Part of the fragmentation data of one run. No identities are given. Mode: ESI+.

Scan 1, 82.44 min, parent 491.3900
195.0836 ... 4%
333.0593 ... 7%
391.2696 ... 10%
392.3263 ... 11%
403.3455 ... 11%
417.3096 ... 11%
431.3286 ... 22%
433.3893 ... 12%
435.3312 ... 12%
445.3637 ... 7%
449.4787 ... 6%
450.2539 ... 5%
455.2679 ... 9%
473.3929 ... 100%
474.4000 ... 14%
483.0050 ... 12%
491.3881 ... 44%

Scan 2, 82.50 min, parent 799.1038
100.1122 ... 8%
123.0420 ... 4%
123.0828 ... 4%
134.0681 ... 4%
146.9821 ... 17%
184.0732 ... 100%
299.9334 ... 4%
314.9227 ... 6%
324.1346 ... 4%
349.0560 ... 5%
366.2236 ... 4%
384.7566 ... 5%
428.0661 ... 8%
429.0654 ... 29%
503.8340 ... 5%
545.4521 ... 5%
593.5899 ... 6%
649.2887 ... 4%
739.5572 ... 14%

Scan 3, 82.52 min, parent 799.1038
184.0310 ... 27%
411.1718 ... 7%
429.1373 ... 10%
467.1607 ... 7%
586.8807 ... 7%
593.7445 ... 9%
605.1257 ... 17%
613.5231 ... 9%
657.5858 ... 17%
658.6508 ... 10%
711.7141 ... 7%
738.0255 ... 10%
738.7563 ... 8%
739.6317 ... 79%
740.6014 ... 25%
741.5581 ... 17%
755.5686 ... 20%
756.6940 ... 18%
765.6390 ... 7%
780.7811 ... 52%
781.7485 ... 100%
782.8016 ... 12%

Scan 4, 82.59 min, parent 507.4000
335.2266 ... 7%
377.3065 ... 4%
393.2237 ... 4%
419.3365 ... 10%
433.3491 ... 6%
445.4905 ... 7%
447.2997 ... 28%
448.3514 ... 9%
449.2798 ... 18%
449.9784 ... 32%
461.3394 ... 21%
462.3813 ... 71%
463.6552 ... 4%
471.4773 ... 14%
488.5338 ... 6%
489.4452 ... 100%
490.3055 ... 23%

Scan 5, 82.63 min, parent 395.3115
109.1069 ... 6%
123.0768 ... 7%
137.0834 ... 7%
151.1712 ... 9%
165.1455 ... 7%
193.1490 ... 10%
253.2252 ... 5%
283.2517 ... 5%
296.1763 ... 5%
307.3836 ... 7%
321.3099 ... 6%
335.2479 ... 20%
337.3171 ... 7%
349.3130 ... 9%
353.3391 ... 5%
359.4214 ... 19%
377.3179 ... 100%
378.2985 ... 10%

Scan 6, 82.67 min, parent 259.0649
99.9867 ... 7%
109.1079 ... 5%
137.1037 ... 7%
149.1461 ... 7%
152.1787 ... 5%
157.0108 ... 16%
175.1870 ... 11%
185.1040 ... 14%
187.2064 ... 5%
199.2078 ... 25%
200.1078 ... 6%
201.1439 ... 9%
205.1037 ... 5%
213.2101 ... 15%
214.1758 ... 8%
215.1964 ... 10%
217.1150 ... 44%
223.0716 ... 6%
227.2694 ... 10%
240.1614 ... 6%
241.2358 ... 100%
242.2189 ... 44%

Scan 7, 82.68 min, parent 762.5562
100.1123 ... 74%
184.0733 ... 100%
495.2659 ... 6%
551.3282 ... 11%
607.3907 ... 7%

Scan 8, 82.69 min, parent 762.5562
183.9764 ... 29%
607.3963 ... 9%
663.4459 ... 100%
744.7517 ... 6%

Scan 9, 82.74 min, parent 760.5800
183.9961 ... 100%
281.0148 ... 18%
282.0276 ... 8%
283.0953 ... 11%
429.1234 ... 5%
431.0580 ... 7%
503.0982 ... 7%
504.1264 ... 9%
505.1040 ... 16%
506.1507 ... 5%
742.5922 ... 25%
743.7079 ... 9%

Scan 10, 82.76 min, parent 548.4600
305.1344 ... 9%
306.2448 ... 16%
348.2609 ... 8%
406.1167 ... 8%
417.2481 ... 9%
418.2893 ... 19%
430.3287 ... 9%
448.3897 ... 20%
449.3912 ... 53%
474.4118 ... 16%
475.3882 ... 27%
488.2418 ... 40%
489.2332 ... 16%
490.2036 ... 22%
491.1504 ... 17%
503.6751 ... 10%
504.5330 ... 10%
505.5146 ... 9%
513.4102 ... 19%
530.4876 ... 100%
531.4619 ... 79%
540.0008 ... 11%

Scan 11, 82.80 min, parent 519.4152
195.0921 ... 6%
253.1340 ... 5%
267.2116 ... 5%
281.1808 ... 6%
283.2451 ... 4%
313.2653 ... 8%
387.3332 ... 7%
403.3338 ... 5%
419.4556 ... 6%
420.3790 ... 7%
443.3083 ... 6%
445.4331 ... 9%
457.5467 ... 6%
459.2912 ... 28%
461.3051 ... 16%
463.5076 ... 4%
475.4549 ... 4%
483.4396 ... 7%
501.4093 ... 100%
502.2864 ... 19%
503.3123 ... 10%
519.4140 ... 68%

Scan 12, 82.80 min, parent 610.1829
149.0451 ... 16%
167.0557 ... 4%
221.0845 ... 29%
239.0951 ... 14%
266.9987 ... 4%
281.0516 ... 15%
283.2634 ... 9%
285.0100 ... 31%
299.0623 ... 20%
344.9774 ... 4%
355.0702 ... 100%
400.9850 ... 13%
415.0369 ... 8%
418.9951 ... 7%

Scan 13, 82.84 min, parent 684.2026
100.1121 ... 7%
149.0448 ... 31%
167.0556 ... 6%
221.0843 ... 37%
223.0634 ... 6%
225.0428 ... 29%
239.0950 ... 15%
266.9981 ... 4%
281.0514 ... 12%
285.0097 ... 23%
299.0616 ... 15%
341.0182 ... 67%
355.0700 ... 56%
359.0285 ... 100%
400.9846 ... 13%
418.9943 ... 6%
429.0887 ... 31%
475.0047 ... 6%
569.3997 ... 5%

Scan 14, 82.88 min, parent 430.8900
208.9396 ... 12%
210.9097 ... 6%
237.0987 ... 26%
318.9034 ... 46%
320.9000 ... 100%
341.1002 ... 7%
341.9934 ... 17%
343.0177 ... 14%
371.1456 ... 4%
412.4058 ... 8%
413.2764 ... 19%

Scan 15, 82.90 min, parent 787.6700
184.0248 ... 100%
727.6727 ... 12%
751.6936 ... 5%
769.2164 ... 6%
769.8488 ... 54%
770.8257 ... 5%

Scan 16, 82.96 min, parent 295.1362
123.0688 ... 10%
137.1473 ... 5%
149.1862 ... 10%
159.1184 ... 5%
179.0424 ... 5%
181.0636 ... 5%
183.1802 ... 4%
207.1525 ... 5%
221.2656 ... 5%
235.1186 ... 17%
236.1684 ... 6%
237.0829 ... 100%
238.1994 ... 6%
249.1666 ... 10%
253.2004 ... 7%
259.1349 ... 15%
277.1987 ... 99%
278.2597 ... 6%

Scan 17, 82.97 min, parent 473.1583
103.0757 ... 15%
116.9682 ... 20%
123.0424 ... 5%
167.1542 ... 5%
195.0361 ... 100%
209.0786 ... 5%
237.0829 ... 42%
255.1209 ... 4%
267.1203 ... 7%
296.9430 ... 6%
341.1572 ... 6%
361.1557 ... 11%
417.2197 ... 18%

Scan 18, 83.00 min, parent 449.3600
100.1178 ... 15%
141.0937 ... 81%
142.0713 ... 57%
143.1201 ... 14%
149.0414 ... 5%
149.9567 ... 6%
289.1934 ... 48%
290.1965 ... 78%
291.1741 ... 100%
307.1984 ... 11%
308.1918 ... 27%
309.2698 ... 32%
321.2960 ... 5%
375.3215 ... 6%
387.3918 ... 5%
389.3683 ... 20%
391.4176 ... 13%
407.2712 ... 6%
413.3717 ... 9%
431.4001 ... 85%
432.3727 ... 11%
433.2219 ... 11%

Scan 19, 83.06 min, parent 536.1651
100.1123 ... 6%
147.0655 ... 5%
149.0450 ... 61%
167.0555 ... 14%
221.0845 ... 12%
223.0636 ... 11%
225.0431 ... 4%
239.0952 ... 6%
281.0514 ... 84%
299.0620 ... 100%
326.9663 ... 7%
341.0185 ... 10%
344.9764 ... 23%
359.0287 ... 15%
415.0370 ... 46%
417.8579 ... 5%
476.8716 ... 4%

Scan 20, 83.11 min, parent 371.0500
116.9682 ... 15%
195.0360 ... 100%
268.9500 ... 9%
310.9971 ... 11%
329.0077 ... 11%
353.0441 ... 4%
371.0554 ... 5%

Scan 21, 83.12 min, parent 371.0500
111.0968 ... 6%
129.0342 ... 26%
146.9783 ... 20%
195.0255 ... 17%
209.1004 ... 4%
241.1251 ... 25%
259.1728 ... 81%
268.3151 ... 11%
294.9908 ... 13%
297.3381 ... 4%
311.0494 ... 14%
328.9975 ... 100%
352.3098 ... 10%
353.1678 ... 35%
354.1989 ... 8%
355.0796 ... 39%

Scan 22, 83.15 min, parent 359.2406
123.0437 ... 16%
134.9327 ... 7%
157.0232 ... 9%
163.1543 ... 7%
197.1042 ... 11%
211.1035 ... 17%
213.0611 ... 7%
233.1734 ... 8%
255.1726 ... 10%
256.1523 ... 8%
271.1379 ... 34%
285.1576 ... 7%
296.1841 ... 6%
299.1715 ... 39%
301.1973 ... 7%
313.2420 ... 23%
314.2987 ... 9%
317.0223 ... 23%
323.2598 ... 7%
331.2993 ... 13%
341.2195 ... 100%
342.2675 ... 67%

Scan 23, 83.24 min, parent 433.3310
85.1183 ... 30%
99.0971 ... 14%
127.0496 ... 57%
141.0803 ... 64%
148.9976 ... 16%
208.9187 ... 6%
210.9285 ... 9%
275.0986 ... 100%
288.3412 ... 10%
289.1405 ... 87%
293.1209 ... 29%
307.1588 ... 23%
318.9827 ... 9%
320.9301 ... 70%
321.9419 ... 6%
322.9135 ... 53%
345.1842 ... 5%
373.2172 ... 5%
415.3591 ... 21%
416.3336 ... 10%

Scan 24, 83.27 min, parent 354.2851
103.0716 ... 100%
175.0903 ... 71%
336.4129 ... 7%
337.2467 ... 32%

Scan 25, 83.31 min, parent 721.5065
184.0446 ... 34%
311.1805 ... 10%
485.3273 ... 10%
547.5024 ... 11%
559.3775 ... 17%
573.4126 ... 13%
575.4968 ... 17%
581.0674 ... 16%
589.5605 ... 21%
591.3990 ... 22%
597.6663 ... 25%
623.5809 ... 22%
633.5052 ... 14%
636.4651 ... 11%
647.4351 ... 15%
659.5106 ... 19%
661.5551 ... 95%
663.3624 ... 13%
685.6410 ... 18%
703.1179 ... 33%
703.7662 ... 100%
704.6130 ... 13%

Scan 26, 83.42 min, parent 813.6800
184.0010 ... 100%
628.6035 ... 17%
754.6312 ... 4%
795.7551 ... 31%

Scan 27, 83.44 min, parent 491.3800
193.1119 ... 7%
329.2509 ... 7%
333.1483 ... 7%
361.2853 ... 8%
379.4469 ... 6%
391.3993 ... 12%
392.3455 ... 14%
403.3409 ... 23%
415.4012 ... 6%
417.3803 ... 16%
431.3683 ... 38%
432.4330 ... 6%
433.3442 ... 17%
435.1183 ... 26%
445.4456 ... 8%
447.4151 ... 6%
449.4695 ... 7%
450.1824 ... 6%
455.1338 ... 9%
473.3859 ... 100%
474.3787 ... 12%
482.9078 ... 6%

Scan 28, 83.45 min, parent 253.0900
100.1123 ... 4%
108.9266 ... 43%
116.9680 ... 4%
126.9373 ... 11%
132.9629 ... 16%
168.9840 ... 100%
195.0361 ... 6%
211.0308 ... 21%
235.1671 ... 4%

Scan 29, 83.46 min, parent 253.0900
168.9462 ... 8%
179.1301 ... 5%
193.0234 ... 14%
195.0706 ... 20%
197.1852 ... 4%
207.1437 ... 5%
210.9945 ... 100%
217.1638 ... 11%
235.1158 ... 61%
236.0408 ... 5%

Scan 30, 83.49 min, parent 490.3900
122.9717 ... 6%
227.0294 ... 6%
252.1758 ... 7%
255.0369 ... 6%
290.1620 ... 6%
308.2088 ... 7%
391.2292 ... 95%
401.2107 ... 6%
402.2493 ... 17%
427.3024 ... 8%
430.4096 ... 18%
432.4074 ... 10%
435.1992 ... 7%
445.4642 ... 18%
448.4021 ... 7%
450.0573 ... 20%
454.2189 ... 10%
455.1344 ... 20%
472.3536 ... 100%
473.3043 ... 78%
474.2411 ... 6%
482.0815 ... 7%

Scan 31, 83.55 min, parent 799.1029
183.9613 ... 29%
429.0706 ... 14%
524.6958 ... 16%
525.5933 ... 12%
547.4756 ... 10%
605.1218 ... 22%
611.4173 ... 10%
625.5746 ... 9%
657.7174 ... 19%
658.6813 ... 11%
711.7218 ... 12%
738.3408 ... 25%
739.5432 ... 97%
740.5602 ... 38%
741.5317 ... 29%
755.6774 ... 27%
756.5876 ... 29%
763.5493 ... 14%
765.5692 ... 13%
780.8137 ... 98%
781.7610 ... 100%
782.7042 ... 11%

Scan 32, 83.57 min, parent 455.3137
209.0834 ... 2%
223.0747 ... 2%
251.0724 ... 1%
265.0749 ... 2%
267.0612 ... 2%
295.1158 ... 2%
307.2536 ... 1%
315.1802 ... 5%
323.2027 ... 1%
325.1921 ... 4%
329.1677 ... 3%
340.9749 ... 1%
367.1841 ... 4%
381.2280 ... 2%
395.2218 ... 6%
397.2852 ... 4%
399.2492 ... 2%
413.1587 ... 2%
419.2428 ... 2%
437.2069 ... 18%
438.2726 ... 3%
455.3082 ... 100%

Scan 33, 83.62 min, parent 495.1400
259.0648 ... 100%
327.0780 ... 7%
383.1406 ... 26%
439.2030 ... 36%

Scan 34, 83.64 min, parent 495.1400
259.0373 ... 100%
439.2289 ... 34%
476.4139 ... 5%
477.3951 ... 12%

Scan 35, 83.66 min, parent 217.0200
95.1037 ... 9%
111.0526 ... 8%
115.1129 ... 5%
117.1472 ... 4%
129.0540 ... 14%
143.1190 ... 6%
146.9930 ... 6%
149.0806 ... 5%
155.1812 ... 53%
157.1453 ... 100%
158.0556 ... 21%
161.1927 ... 15%
173.0172 ... 90%
175.1910 ... 45%
175.9346 ... 53%
181.0100 ... 4%
185.2028 ... 19%
199.0353 ... 100%
200.0289 ... 18%

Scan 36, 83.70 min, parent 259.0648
93.1217 ... 5%
129.1433 ... 8%
138.0257 ... 5%
142.9881 ... 9%
149.0561 ... 7%
156.9475 ... 10%
159.0481 ... 4%
169.0186 ... 6%
173.0943 ... 8%
185.1762 ... 9%
189.1917 ... 19%
199.1823 ... 33%
200.9158 ... 15%
203.1207 ... 6%
216.0680 ... 12%
217.0038 ... 51%
217.7899 ... 13%
224.2545 ... 11%
227.1586 ... 12%
231.2278 ... 9%
241.1132 ... 100%
242.1615 ... 43%

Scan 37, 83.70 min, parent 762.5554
100.1123 ... 67%
184.0733 ... 100%
495.2654 ... 6%
551.3279 ... 11%
607.3912 ... 7%

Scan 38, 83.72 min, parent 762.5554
183.9517 ... 32%
607.4741 ... 9%
663.4333 ... 100%
744.7032 ... 7%

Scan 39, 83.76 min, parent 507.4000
252.9589 ... 5%
285.1825 ... 4%
335.2858 ... 5%
337.2895 ... 4%
349.3342 ... 5%
377.2618 ... 5%
393.2950 ... 4%
405.3645 ... 5%
419.4417 ... 4%
433.3355 ... 6%
447.3337 ... 28%
448.3861 ... 9%
449.3216 ... 11%
450.0999 ... 26%
461.3265 ... 17%
462.3863 ... 67%
471.4511 ... 20%
489.4113 ... 100%
490.2921 ... 17%

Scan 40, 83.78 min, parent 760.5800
183.9568 ... 100%
184.8173 ... 5%
280.9652 ... 15%
281.9689 ... 7%
282.9905 ... 9%
429.2006 ... 5%
431.0606 ... 8%
503.1090 ... 9%
504.1866 ... 9%
505.1437 ... 14%
742.6530 ... 30%
743.5511 ... 8%

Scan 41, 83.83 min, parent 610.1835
100.1124 ... 4%
149.0449 ... 15%
221.0843 ... 29%
239.0947 ... 13%
266.9990 ... 5%
281.0512 ... 15%
283.2634 ... 8%
285.0097 ... 30%
299.0619 ... 19%
344.9768 ... 6%
355.0699 ... 100%
400.9851 ... 11%
415.0370 ... 8%
418.9952 ... 6%

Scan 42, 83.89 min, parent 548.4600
255.1995 ... 7%
305.1480 ... 18%
306.1316 ... 9%
337.3364 ... 5%
417.3545 ... 9%
418.2431 ... 11%
448.4601 ... 12%
449.4541 ... 31%
461.3358 ... 6%
474.4412 ... 9%
475.4113 ... 17%
488.4606 ... 19%
489.3065 ... 12%
490.3808 ... 25%
493.3040 ... 6%
503.5119 ... 7%
505.4222 ... 5%
512.2977 ... 10%
513.2436 ... 13%
514.3127 ... 6%
530.4845 ... 100%
531.4432 ... 37%

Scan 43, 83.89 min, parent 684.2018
100.1120 ... 8%
149.0449 ... 53%
167.0553 ... 10%
207.0326 ... 5%
221.0841 ... 46%
223.0633 ... 7%
225.0428 ... 51%
239.0947 ... 23%
266.9990 ... 7%
281.0514 ... 17%
285.0095 ... 41%
299.0617 ... 22%
324.9865 ... 11%
341.0180 ... 66%
342.9976 ... 4%
355.0694 ... 29%
359.0286 ... 100%
400.9861 ... 15%
418.9972 ... 6%
569.4076 ... 6%

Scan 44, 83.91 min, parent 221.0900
102.9526 ... 1%
104.9682 ... 3%
116.9682 ... 2%
118.9838 ... 33%
132.9993 ... 2%
160.9267 ... 2%
161.0307 ... 30%
179.0414 ... 9%
221.0880 ... 100%

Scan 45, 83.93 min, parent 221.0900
109.0868 ... 5%
111.1243 ... 6%
113.1359 ... 7%
130.9943 ... 5%
133.0865 ... 5%
135.0688 ... 5%
137.1486 ... 5%
147.1157 ... 5%
149.1230 ... 13%
161.0469 ... 42%
163.1511 ... 30%
165.2028 ... 22%
175.1736 ... 16%
177.1010 ... 6%
179.1527 ... 25%
179.9757 ... 4%
193.1567 ... 12%
203.1380 ... 100%

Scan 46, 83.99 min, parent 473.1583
103.0754 ... 12%
116.9681 ... 17%
123.0417 ... 6%
167.1539 ... 4%
195.0360 ... 100%
237.0832 ... 42%
255.1194 ... 7%
267.1198 ... 10%
296.9437 ... 7%
341.1583 ... 4%
361.1574 ... 10%
417.2191 ... 17%

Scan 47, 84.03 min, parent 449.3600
99.1020 ... 25%
141.0748 ... 76%
142.1075 ... 54%
143.1436 ... 17%
277.1861 ... 5%
288.2339 ... 5%
289.2418 ... 36%
290.2126 ... 100%
291.1538 ... 95%
307.2662 ... 9%
308.1824 ... 34%
309.2167 ... 36%
361.2995 ... 6%
389.3614 ... 26%
391.3356 ... 11%
403.3187 ... 5%
407.3530 ... 5%
413.3902 ... 10%
430.3435 ... 6%
431.3575 ... 71%
432.3237 ... 14%
433.2221 ... 7%

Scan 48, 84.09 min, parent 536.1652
100.1122 ... 6%
147.0657 ... 5%
149.0449 ... 61%
167.0554 ... 12%
221.0842 ... 13%
223.0636 ... 11%
239.0950 ... 6%
281.0514 ... 83%
299.0620 ... 100%
326.9655 ... 6%
341.0180 ... 10%
344.9765 ... 25%
359.0288 ... 17%
415.0369 ... 45%
417.8571 ... 6%
476.8712 ... 6%

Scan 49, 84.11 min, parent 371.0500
116.9681 ... 15%
195.0359 ... 100%
268.9499 ... 7%
310.9970 ... 10%
329.0075 ... 11%
353.0437 ... 4%
371.0547 ... 5%

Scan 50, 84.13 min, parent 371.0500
111.1142 ... 5%
128.9411 ... 24%
146.9643 ... 22%
194.9794 ... 20%
241.0692 ... 26%
255.0722 ... 6%
259.1119 ... 86%
268.1968 ... 9%
269.0386 ... 6%
283.2084 ... 4%
294.9460 ... 12%
297.1566 ... 4%
311.0995 ... 13%
313.1003 ... 5%
328.9261 ... 100%
352.3752 ... 11%
353.1746 ... 44%
354.2578 ... 8%
355.0697 ... 51%

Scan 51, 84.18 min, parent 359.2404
123.1165 ... 15%
137.0956 ... 7%
171.2125 ... 6%
209.1558 ... 5%
211.1870 ... 10%
246.3065 ... 5%
255.1434 ... 9%
271.1868 ... 21%
285.3238 ... 11%
289.2893 ... 10%
295.3212 ... 5%
299.2143 ... 21%
300.1942 ... 6%
301.2296 ... 15%
302.3687 ... 6%
313.3150 ... 16%
316.1856 ... 5%
317.1096 ... 12%
323.2773 ... 10%
331.2663 ... 7%
341.2626 ... 100%
342.2505 ... 45%

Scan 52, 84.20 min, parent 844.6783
184.0433 ... 100%
184.9748 ... 4%
393.0379 ... 12%
659.8024 ... 13%
703.8120 ... 6%
759.6573 ... 4%
770.8695 ... 6%
784.7467 ... 12%
785.6411 ... 5%
786.8271 ... 8%
802.9170 ... 6%
809.6904 ... 5%
826.1444 ... 6%
826.8335 ... 45%
827.8949 ... 11%

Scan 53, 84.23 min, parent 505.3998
237.0977 ... 6%
283.1026 ... 8%
357.2933 ... 7%
375.2916 ... 6%
391.2616 ... 11%
403.3432 ... 9%
410.0109 ... 6%
415.3818 ... 6%
417.2430 ... 14%
420.1562 ... 7%
431.4524 ... 6%
445.2896 ... 33%
447.1174 ... 19%
459.4560 ... 10%
460.3098 ... 9%
462.4819 ... 6%
469.4521 ... 18%
477.4510 ... 6%
487.4455 ... 100%
488.3326 ... 22%
494.4707 ... 6%
496.9312 ... 6%

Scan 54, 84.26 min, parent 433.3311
98.9843 ... 100%
149.0233 ... 38%
208.9529 ... 12%
210.9500 ... 17%

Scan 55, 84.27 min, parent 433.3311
85.0946 ... 31%
127.0470 ... 55%
141.0753 ... 59%
148.9550 ... 19%
208.8522 ... 5%
210.8638 ... 8%
275.0917 ... 100%
289.0602 ... 97%
293.1131 ... 30%
307.1539 ... 22%
318.8914 ... 7%
320.9147 ... 66%
322.9137 ... 46%
373.2904 ... 4%
415.3397 ... 23%
416.2433 ... 8%

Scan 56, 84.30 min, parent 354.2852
103.0465 ... 100%
175.0336 ... 69%
336.3423 ... 8%
337.2059 ... 29%

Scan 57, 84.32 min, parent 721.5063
184.0733 ... 100%
185.0771 ... 15%
197.0778 ... 6%

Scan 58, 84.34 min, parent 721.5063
183.9767 ... 31%
461.4083 ... 13%
469.3580 ... 17%
485.1800 ... 13%
505.3089 ... 10%
549.3858 ... 16%
559.3137 ... 12%
575.4955 ... 18%
589.4998 ... 12%
591.4575 ... 18%
595.6221 ... 10%
623.6438 ... 18%
633.5586 ... 10%
647.4707 ... 19%
661.5189 ... 72%
663.4653 ... 20%
676.7924 ... 12%
677.6111 ... 17%
687.5259 ... 11%
702.9736 ... 25%
703.6481 ... 100%
704.6691 ... 16%

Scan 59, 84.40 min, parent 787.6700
184.0202 ... 100%
185.0364 ... 5%
599.4796 ... 4%
647.6591 ... 4%
657.4192 ... 5%
713.5502 ... 6%
727.5748 ... 14%
728.5636 ... 6%
769.6416 ... 57%
770.5117 ... 11%

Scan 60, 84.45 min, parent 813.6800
184.0129 ... 100%
628.6128 ... 15%
753.6588 ... 4%
754.6578 ... 6%
795.7909 ... 35%

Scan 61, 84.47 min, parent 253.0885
123.0803 ... 5%
168.9764 ... 8%
193.0001 ... 13%
194.9855 ... 12%
197.1675 ... 6%
207.1939 ... 7%
210.9343 ... 100%
217.2155 ... 8%
235.1406 ... 55%
236.1713 ... 4%

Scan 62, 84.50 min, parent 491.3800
123.1093 ... 5%
271.1667 ... 5%
329.2184 ... 5%
333.1987 ... 5%
345.0683 ... 6%
351.2745 ... 4%
391.3977 ... 6%
392.3654 ... 10%
403.2236 ... 12%
417.3168 ... 9%
431.3133 ... 31%
432.2585 ... 5%
433.3514 ... 18%
435.2079 ... 14%
445.4140 ... 6%
446.4597 ... 5%
447.3805 ... 6%
450.1136 ... 5%
455.3222 ... 17%
473.3576 ... 100%
474.3286 ... 14%
482.9709 ... 14%

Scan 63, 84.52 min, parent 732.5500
183.9882 ... 100%
672.6307 ... 7%
714.6193 ... 24%
715.6313 ... 16%

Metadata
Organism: Mus musculus
Instrument: LTQ Orbitrap Velos
Material: lung
Method: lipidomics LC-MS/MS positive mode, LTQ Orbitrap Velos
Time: 7 days
Study: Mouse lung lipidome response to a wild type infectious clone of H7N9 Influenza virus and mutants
